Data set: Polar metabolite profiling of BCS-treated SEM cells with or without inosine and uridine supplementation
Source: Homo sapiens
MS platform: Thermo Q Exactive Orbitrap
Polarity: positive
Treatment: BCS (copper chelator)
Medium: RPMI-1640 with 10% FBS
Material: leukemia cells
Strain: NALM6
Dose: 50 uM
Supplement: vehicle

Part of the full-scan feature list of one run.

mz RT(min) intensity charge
118.086 4.79 5.7e7 1
156.072 4.81 4.5e6 -
127.061 4.81 1.6e6 -
442.037 4.83 2.7e6 1
263.076 4.83 2.4e6 -
245.065 4.83 1.2e6 -
156.072 4.97 1.7e7 -
124.087 4.97 5.1e6 -
127.061 4.99 3.0e6 -
120.065 5.00 4.9e6 -
104.053 5.00 1.3e6 -
109.063 5.04 1.1e6 -
156.072 5.06 1.9e7 -
150.058 5.06 1.8e7 1
133.032 5.06 7.7e6 1
138.049 5.08 6.9e6 -
188.071 5.08 6.1e6 1
205.097 5.08 4.6e6 1
216.134 5.08 1.1e6 -
199.108 5.12 1.0e6 -
132.102 5.14 1.3e7 -
203.103 5.16 2.0e6 1
86.096 5.20 3.6e6 -
185.092 5.43 5.8e6 1
221.113 5.43 1.4e6 -
102.055 5.45 2.1e7 -
516.038 5.45 9.8e5 -
130.159 5.50 1.3e7 1
120.065 5.56 1.9e7 -
102.055 5.58 2.5e7 1
192.050 5.66 5.3e6 -
160.133 5.68 3.4e6 -
199.180 5.70 1.7e6 1
178.123 5.72 2.8e6 1
294.081 5.72 9.9e5 -
185.165 5.77 2.0e6 1
122.084 5.79 3.6e6 -
222.097 5.81 7.0e6 1
124.100 5.83 4.7e6 -
72.081 5.83 1.7e6 1
77.091 5.83 1.5e6 -
418.961 5.85 9.3e6 1
814.932 5.93 4.7e6 -
434.935 5.93 1.6e6 -
116.067 5.95 1.5e6 -
116.066 5.95 9.8e5 -
450.933 5.97 9.4e5 1
102.128 5.99 1.8e6 -
815.935 5.99 1.6e6 1
116.070 6.01 1.8e8 1
158.154 6.04 2.0e6 1
117.074 6.06 1.0e7 1
70.065 6.06 5.1e6 1
116.066 6.06 1.4e6 -
122.084 6.08 1.4e7 -
139.050 6.08 1.6e6 1
282.083 6.08 1.5e6 1
176.128 6.08 1.4e6 1
130.050 6.08 1.2e6 -
206.102 6.10 2.4e6 -
275.087 6.10 1.6e6 1
257.076 6.10 1.6e6 1
116.075 6.10 1.5e6 -
194.048 6.10 1.2e6 -
116.074 6.10 1.1e6 -
116.067 6.16 1.3e6 -
390.119 6.18 1.6e6 1
322.076 6.20 1.3e6 1
120.065 6.22 1.6e7 1
170.092 6.22 1.1e6 -
442.099 6.22 1.1e6 1
145.099 6.24 2.6e6 -
279.071 6.24 1.2e6 -
378.139 6.27 9.2e6 1
261.060 6.29 1.8e6 -
263.076 6.31 6.7e7 1
245.065 6.31 2.1e7 1
165.055 6.31 6.1e6 1
136.076 6.31 5.9e6 1
174.085 6.31 3.6e6 -
115.039 6.31 3.2e6 1
123.044 6.31 1.9e6 -
382.134 6.31 1.7e6 -
188.101 6.31 1.4e6 -
128.071 6.31 1.3e6 -
461.358 6.31 1.2e6 1
191.105 6.31 1.1e6 -
197.044 6.31 1.0e6 -
182.081 6.33 2.2e7 1
192.108 6.33 1.6e7 -
362.085 6.33 1.3e6 1
145.100 6.37 3.3e6 -
115.039 6.37 3.1e6 -
285.058 6.37 2.9e6 1
444.149 6.37 1.7e6 1
265.080 6.37 1.2e6 -
130.067 6.37 1.2e6 -
227.055 6.37 1.0e6 -
146.117 6.39 1.3e6 1
454.177 6.39 1.1e6 -
